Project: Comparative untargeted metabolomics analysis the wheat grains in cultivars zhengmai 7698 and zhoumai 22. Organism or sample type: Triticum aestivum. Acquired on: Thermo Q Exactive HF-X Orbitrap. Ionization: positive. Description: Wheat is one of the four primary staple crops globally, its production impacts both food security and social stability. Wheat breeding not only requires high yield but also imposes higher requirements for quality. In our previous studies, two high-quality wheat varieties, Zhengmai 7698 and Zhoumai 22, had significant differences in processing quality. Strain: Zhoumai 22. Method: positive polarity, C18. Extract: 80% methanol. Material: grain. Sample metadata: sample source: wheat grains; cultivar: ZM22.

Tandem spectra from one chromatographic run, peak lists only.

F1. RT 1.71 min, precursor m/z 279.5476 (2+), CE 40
strong (>30%): 85.029 277.001 262.128 127.039 236.991 149.023 145.050 97.029 234.991 69.034 198.969 216.123 244.118
medium (5-30%): 276.004 215.976 132.958 186.969 216.980 337.022 118.087 160.974 200.969

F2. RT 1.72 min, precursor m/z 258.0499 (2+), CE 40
strong (>30%): 104.107
medium (5-30%): 125.000 85.029 177.023 200.044 184.073 232.997 86.097 191.039 97.029 127.039 119.018 190.986 215.357 98.976 182.034 69.034
weak (<5%): 145.049 170.997 128.023 60.082 73.029

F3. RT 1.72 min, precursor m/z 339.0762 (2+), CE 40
strong (>30%): 272.065
medium (5-30%): 213.655 213.629 191.039 182.034 272.567 279.002 188.969 300.962 176.970 200.046 73.029 263.061 97.029 236.991 85.029 98.976 261.027 201.007 57.034
weak (<5%): 62.435 158.997

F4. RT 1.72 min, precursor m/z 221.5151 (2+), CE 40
strong (>30%): 58.066 104.107
medium (5-30%): 116.964 72.938 215.378 148.076 206.958 189.957 74.061 176.128 90.948 160.075 134.974
weak (<5%): 215.404 207.966 149.961

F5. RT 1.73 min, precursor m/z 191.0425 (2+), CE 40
strong (>30%): 148.076 177.956 130.979 176.998 145.967 56.966 114.984 62.061
medium (5-30%): 110.976 90.948 98.976 163.977 88.022 149.961 144.958 146.023 174.076 105.935 148.989 55.935 128.986 176.983

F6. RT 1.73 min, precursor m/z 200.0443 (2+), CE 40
strong (>30%): 141.050 183.113 84.045 164.107 170.996 98.976 85.029 156.074 110.976 140.047
medium (5-30%): 72.081 158.996 214.818 146.023 55.935 189.007 97.029 182.034 182.116 119.018 102.055 124.048

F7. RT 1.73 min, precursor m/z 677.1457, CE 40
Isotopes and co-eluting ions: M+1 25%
strong (>30%): 300.972 261.029 423.080 182.997 201.008 279.041 219.018
medium (5-30%): 543.123 321.049 98.976 170.996 87.903 152.834

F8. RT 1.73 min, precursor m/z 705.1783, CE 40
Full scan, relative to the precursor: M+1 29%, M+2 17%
strong (>30%): 705.183 219.272 363.069
medium (5-30%): 390.158 124.087

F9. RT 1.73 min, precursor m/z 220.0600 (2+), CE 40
strong (>30%): 205.951 191.972 187.940 55.935 161.961 178.071 90.948 72.938 174.113
medium (5-30%): 71.930 177.957 143.950 118.943 160.061 135.945 300.963 131.951 89.940 149.960 107.950 84.045 85.029

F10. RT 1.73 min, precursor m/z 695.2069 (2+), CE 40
strong (>30%): 221.538 221.560 300.986 300.941 443.121 301.053 369.837 221.516 191.125 576.817 103.307 411.467

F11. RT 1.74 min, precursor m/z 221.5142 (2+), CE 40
strong (>30%): 58.066 104.107
medium (5-30%): 116.963 214.796 148.076 160.075 74.061 134.974 207.967 72.938 161.961
weak (<5%): 90.948 149.961 189.956

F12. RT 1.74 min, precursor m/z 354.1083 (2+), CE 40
strong (>30%): 272.567 85.029 272.065 263.561 191.039 191.541 182.033 217.519
medium (5-30%): 245.050 127.039 69.034 182.536 97.029 273.071 57.034 145.049 201.007 217.493 263.059 261.027 73.029 98.976
